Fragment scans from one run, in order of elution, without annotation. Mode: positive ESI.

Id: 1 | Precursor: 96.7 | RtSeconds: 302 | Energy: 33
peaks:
95.8: 100
97.0: 26

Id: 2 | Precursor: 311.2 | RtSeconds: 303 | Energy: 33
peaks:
293.1: 100
255.2: 44
237.1: 31

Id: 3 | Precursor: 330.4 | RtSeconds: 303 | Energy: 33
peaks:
312.5: 100
313.5: 21
294.1: 10
286.3: 6
106.0: 5
102.0: 4

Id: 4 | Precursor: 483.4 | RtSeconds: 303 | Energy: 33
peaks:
393.4: 100
394.3: 22
437.3: 3

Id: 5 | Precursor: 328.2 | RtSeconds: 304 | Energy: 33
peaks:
293.2: 100
275.2: 57
310.2: 3
257.2: 3

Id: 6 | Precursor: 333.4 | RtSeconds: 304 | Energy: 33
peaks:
315.2: 100
263.2: 70
316.3: 17
264.1: 9
277.0: 9
299.4: 5
287.3: 4
313.9: 3

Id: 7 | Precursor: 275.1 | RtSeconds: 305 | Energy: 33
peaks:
257.3: 100
239.1: 35
173.2: 22
201.1: 14
256.5: 11
133.1: 11
147.1: 11
183.2: 10
159.1: 10
145.2: 10
213.2: 9
119.1: 9
217.3: 8
199.1: 7
191.2: 7
197.3: 7
187.2: 6
215.3: 6
171.1: 6
229.3: 6
175.2: 6
137.1: 6

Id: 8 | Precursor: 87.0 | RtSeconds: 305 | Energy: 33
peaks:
86.9: 100
69.0: 1

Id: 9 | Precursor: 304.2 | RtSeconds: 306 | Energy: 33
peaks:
286.8: 100
285.3: 30
199.1: 16
267.3: 5

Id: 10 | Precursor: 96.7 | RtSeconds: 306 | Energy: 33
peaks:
95.9: 100
96.9: 29

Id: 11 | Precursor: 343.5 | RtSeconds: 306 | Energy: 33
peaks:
325.2: 100
326.2: 28
189.1: 24
259.2: 17
284.4: 10
307.2: 9
220.1: 8
245.0: 8
313.3: 6
190.3: 4
311.3: 4
312.3: 4
231.2: 4
327.1: 4
299.3: 4
297.1: 4
275.2: 4

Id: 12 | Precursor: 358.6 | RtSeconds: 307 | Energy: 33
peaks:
340.5: 100
341.5: 29
190.1: 8
313.4: 7
314.4: 6
296.5: 4
106.0: 3
327.3: 3

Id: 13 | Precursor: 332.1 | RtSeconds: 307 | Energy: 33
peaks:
314.9: 100
148.9: 14

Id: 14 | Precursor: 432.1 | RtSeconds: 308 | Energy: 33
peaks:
415.1: 100

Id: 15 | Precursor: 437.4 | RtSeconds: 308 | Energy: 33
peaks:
303.2: 100
304.3: 12
407.3: 10
419.5: 8
418.7: 8
377.2: 4
259.2: 4
209.1: 4

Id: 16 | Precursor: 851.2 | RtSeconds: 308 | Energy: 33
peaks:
437.3: 100

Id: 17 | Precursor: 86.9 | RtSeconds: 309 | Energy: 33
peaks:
86.8: 100
68.9: 1
57.0: 1

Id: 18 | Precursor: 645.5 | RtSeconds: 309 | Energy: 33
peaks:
483.4: 100
484.5: 22
381.3: 3

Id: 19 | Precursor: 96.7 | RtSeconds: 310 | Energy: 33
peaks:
95.8: 100
96.8: 31

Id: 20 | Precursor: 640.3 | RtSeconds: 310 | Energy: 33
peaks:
443.1: 100
442.4: 14
341.1: 11
355.0: 7
253.0: 7
478.2: 5
239.2: 4

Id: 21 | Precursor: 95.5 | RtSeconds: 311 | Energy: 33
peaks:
95.8: 100
66.9: 1
61.0: 1

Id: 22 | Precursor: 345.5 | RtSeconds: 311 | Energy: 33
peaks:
327.3: 100
328.4: 17
326.5: 13
247.3: 8
271.2: 8
299.3: 7
303.2: 7
309.3: 6
302.6: 4
231.2: 4
281.8: 3
300.1: 3
298.6: 3

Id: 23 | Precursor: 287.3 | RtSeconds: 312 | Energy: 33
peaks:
269.3: 100
213.3: 10
268.5: 10
229.4: 9
199.2: 7
227.3: 7
231.3: 6
259.3: 5
187.2: 5
270.4: 5
201.2: 4
145.2: 4
173.1: 4
159.1: 4
185.2: 4
177.2: 4
203.1: 4
217.2: 3
243.1: 3
241.2: 3
189.2: 3
147.1: 3

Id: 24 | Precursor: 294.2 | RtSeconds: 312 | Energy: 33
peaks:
276.9: 100
221.2: 98
276.3: 18
275.2: 5

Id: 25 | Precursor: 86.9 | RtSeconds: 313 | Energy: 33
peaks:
87.0: 100
86.0: 11

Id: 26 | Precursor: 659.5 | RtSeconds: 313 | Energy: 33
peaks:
497.5: 100
498.5: 20
395.3: 6

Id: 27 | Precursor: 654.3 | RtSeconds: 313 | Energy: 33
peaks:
457.1: 100
355.2: 16
456.3: 11
253.1: 11
354.6: 5
492.3: 5

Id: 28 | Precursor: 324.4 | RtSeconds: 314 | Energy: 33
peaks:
306.3: 100
305.4: 33
99.8: 26
287.4: 19
288.4: 18
221.2: 12
280.5: 9
244.4: 8
286.4: 7
113.1: 7
239.2: 6
261.2: 6
262.3: 5
220.1: 5
258.3: 4
259.3: 4
250.3: 4
235.2: 4
304.4: 4
207.2: 4
277.5: 4
243.3: 4

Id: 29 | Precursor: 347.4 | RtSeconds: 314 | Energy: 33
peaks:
328.8: 100
311.1: 23
301.2: 23
329.5: 12
289.3: 11
175.0: 10
283.3: 8
299.1: 8
251.4: 7
173.0: 7
315.3: 6
273.3: 6
330.3: 6
290.3: 5
282.4: 5
197.2: 5
347.7: 5
217.3: 5
264.3: 5
166.9: 4
250.3: 4
230.9: 4

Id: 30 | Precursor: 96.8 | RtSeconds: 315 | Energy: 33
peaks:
96.9: 100
68.9: 2

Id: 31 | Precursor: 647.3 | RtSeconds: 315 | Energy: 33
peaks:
324.4: 100
323.4: 52
322.3: 6

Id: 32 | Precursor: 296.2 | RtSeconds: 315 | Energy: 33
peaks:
222.8: 100
166.9: 95
222.1: 22
278.6: 10
227.0: 9
221.1: 4
277.3: 4

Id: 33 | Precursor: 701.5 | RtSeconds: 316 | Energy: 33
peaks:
497.5: 100
498.4: 21
395.3: 9
683.6: 4
599.4: 3

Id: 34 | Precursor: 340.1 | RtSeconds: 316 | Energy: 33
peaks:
322.2: 100
287.2: 92
261.2: 58
243.1: 26
269.4: 20
321.4: 18
203.1: 18
304.5: 18
305.2: 11
312.3: 9
177.2: 9
229.3: 8
195.3: 7
259.5: 5
221.2: 5
137.1: 4
247.2: 4
303.8: 4

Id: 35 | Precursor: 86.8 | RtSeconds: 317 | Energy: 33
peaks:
86.9: 100
69.0: 1

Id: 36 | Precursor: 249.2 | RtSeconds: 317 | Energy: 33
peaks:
193.1: 100
194.1: 9
233.1: 6
231.0: 5

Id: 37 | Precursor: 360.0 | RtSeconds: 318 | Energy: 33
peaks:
342.8: 100
163.1: 21
341.5: 5
342.1: 4

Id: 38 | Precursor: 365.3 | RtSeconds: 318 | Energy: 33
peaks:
243.1: 100
347.4: 9
244.0: 7
332.5: 6
319.4: 6
333.3: 5
295.8: 3

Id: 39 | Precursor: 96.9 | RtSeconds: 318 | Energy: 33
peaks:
95.9: 100
96.9: 26

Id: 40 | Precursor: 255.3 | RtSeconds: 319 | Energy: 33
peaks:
130.1: 100
156.1: 14
131.1: 8

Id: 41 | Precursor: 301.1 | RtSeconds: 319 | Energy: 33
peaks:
245.0: 100
246.2: 14
171.0: 12
283.2: 5
255.4: 4

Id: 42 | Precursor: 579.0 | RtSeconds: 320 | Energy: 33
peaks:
301.1: 100
509.5: 6

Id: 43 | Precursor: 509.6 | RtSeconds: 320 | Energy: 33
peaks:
203.0: 100
347.4: 97
259.2: 87
185.1: 30
491.5: 15
348.3: 15
463.2: 11
476.8: 10
373.3: 9
330.5: 9
499.9: 8
329.2: 8
204.0: 7
441.3: 6
492.6: 6
490.7: 5
440.2: 5
260.2: 5
453.2: 5
401.2: 5
472.1: 4
231.2: 4

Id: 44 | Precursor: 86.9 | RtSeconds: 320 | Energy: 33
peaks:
86.9: 100
86.1: 4

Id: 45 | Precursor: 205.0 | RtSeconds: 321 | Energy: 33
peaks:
149.0: 100
187.1: 27
186.1: 16
170.1: 7
169.1: 4

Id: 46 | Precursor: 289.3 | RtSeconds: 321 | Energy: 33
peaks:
271.3: 100
270.6: 37
220.8: 13
231.2: 9
215.3: 7
245.3: 6
229.2: 6
106.0: 5
272.1: 5
135.0: 4
201.2: 4
191.1: 4
123.1: 3
147.1: 3
161.1: 3

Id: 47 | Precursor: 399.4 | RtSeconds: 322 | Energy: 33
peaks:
299.2: 100
199.1: 27
300.3: 5

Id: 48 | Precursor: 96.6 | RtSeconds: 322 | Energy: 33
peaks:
95.9: 100
97.0: 19

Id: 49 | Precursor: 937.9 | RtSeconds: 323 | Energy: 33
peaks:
681.6: 100
659.5: 98
660.6: 25
682.7: 25
775.8: 12
497.4: 6
776.8: 5
519.5: 5

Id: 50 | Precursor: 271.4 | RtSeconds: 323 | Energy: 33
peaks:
215.1: 100
201.2: 64
187.2: 50
229.3: 44
147.0: 41
161.1: 36
173.1: 30
175.2: 27
189.3: 26
159.2: 26
163.1: 24
149.1: 23
177.1: 22
133.0: 21
119.0: 18
135.1: 16
121.2: 14
243.2: 14
123.1: 13
94.9: 12
109.0: 11
145.1: 11

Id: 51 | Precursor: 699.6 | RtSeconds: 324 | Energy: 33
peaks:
537.5: 100
538.6: 27
365.3: 6
421.2: 3

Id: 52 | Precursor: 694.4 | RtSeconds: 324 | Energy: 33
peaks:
497.4: 100
353.4: 69
659.5: 42
663.6: 27
335.3: 24
514.8: 15
513.9: 12
261.3: 12
658.9: 12
243.4: 11
515.4: 9
676.9: 9
469.6: 8
675.6: 6
657.7: 5
661.5: 4
354.3: 4
479.3: 4
519.4: 4
672.3: 3
677.5: 3
647.7: 3

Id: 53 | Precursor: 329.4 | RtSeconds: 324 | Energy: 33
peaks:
311.3: 100
312.4: 21

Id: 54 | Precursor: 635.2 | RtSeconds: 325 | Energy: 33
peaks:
329.4: 100
616.7: 59
617.7: 45
618.7: 15
599.6: 13
598.6: 9
335.3: 8
339.4: 8
600.7: 5
336.4: 4
338.4: 4
337.5: 3

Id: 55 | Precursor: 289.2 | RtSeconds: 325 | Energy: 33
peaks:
271.2: 100
231.2: 23
245.2: 10
215.2: 8
133.1: 5
161.2: 5
135.2: 5
201.2: 4
205.2: 3
229.2: 3
147.1: 3

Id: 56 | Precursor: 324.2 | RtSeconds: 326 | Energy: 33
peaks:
306.4: 100
305.4: 76
291.2: 67
271.4: 33
307.3: 33
308.5: 20
288.4: 20
287.3: 15
100.1: 14
295.0: 13
239.1: 10
277.3: 10
289.3: 10
187.1: 9
304.5: 9
278.8: 8
286.6: 8
251.1: 7
221.3: 7
262.3: 6
293.3: 6
231.2: 5

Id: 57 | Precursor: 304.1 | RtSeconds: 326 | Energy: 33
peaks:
286.8: 100
199.1: 20

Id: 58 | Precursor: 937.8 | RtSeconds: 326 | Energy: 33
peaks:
681.5: 100
659.7: 64
682.6: 29
660.6: 17
775.7: 8
519.5: 7
776.6: 5
497.6: 5

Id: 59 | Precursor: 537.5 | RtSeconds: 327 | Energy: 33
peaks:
259.1: 100
375.4: 89
203.1: 76
519.4: 70
281.1: 33
185.0: 28
518.6: 25
299.0: 20
520.4: 18
376.6: 17
503.0: 15
299.9: 14
505.3: 13
429.6: 10
282.0: 9
394.3: 8
260.2: 8
481.6: 7
357.5: 7
430.4: 7
504.1: 7
313.3: 6

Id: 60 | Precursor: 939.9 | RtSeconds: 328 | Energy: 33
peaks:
682.6: 100
681.7: 88
660.6: 53
659.5: 52
683.6: 23
776.7: 11
661.6: 11
775.7: 5
520.6: 5
684.7: 4
519.6: 4

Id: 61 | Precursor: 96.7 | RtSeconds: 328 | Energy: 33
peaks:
95.9: 100
97.0: 20

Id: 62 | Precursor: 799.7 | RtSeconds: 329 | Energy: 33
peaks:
519.5: 100
521.6: 93
520.7: 30
522.5: 22

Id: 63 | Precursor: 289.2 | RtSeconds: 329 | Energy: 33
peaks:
271.3: 100
231.3: 20
215.2: 10
245.3: 9
133.1: 6
135.0: 5
233.2: 4
161.1: 4
179.1: 4
123.0: 4
229.2: 4
201.2: 4
205.3: 3
147.2: 3
203.1: 3
149.1: 3
187.3: 3

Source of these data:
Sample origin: Nicotiana tabacum
This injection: material: leaf; method: LC-MS positive ion mode, Thermo LTQ; strain: White Burley
Project: M-CMV infected Nicotiana tabacum
Repository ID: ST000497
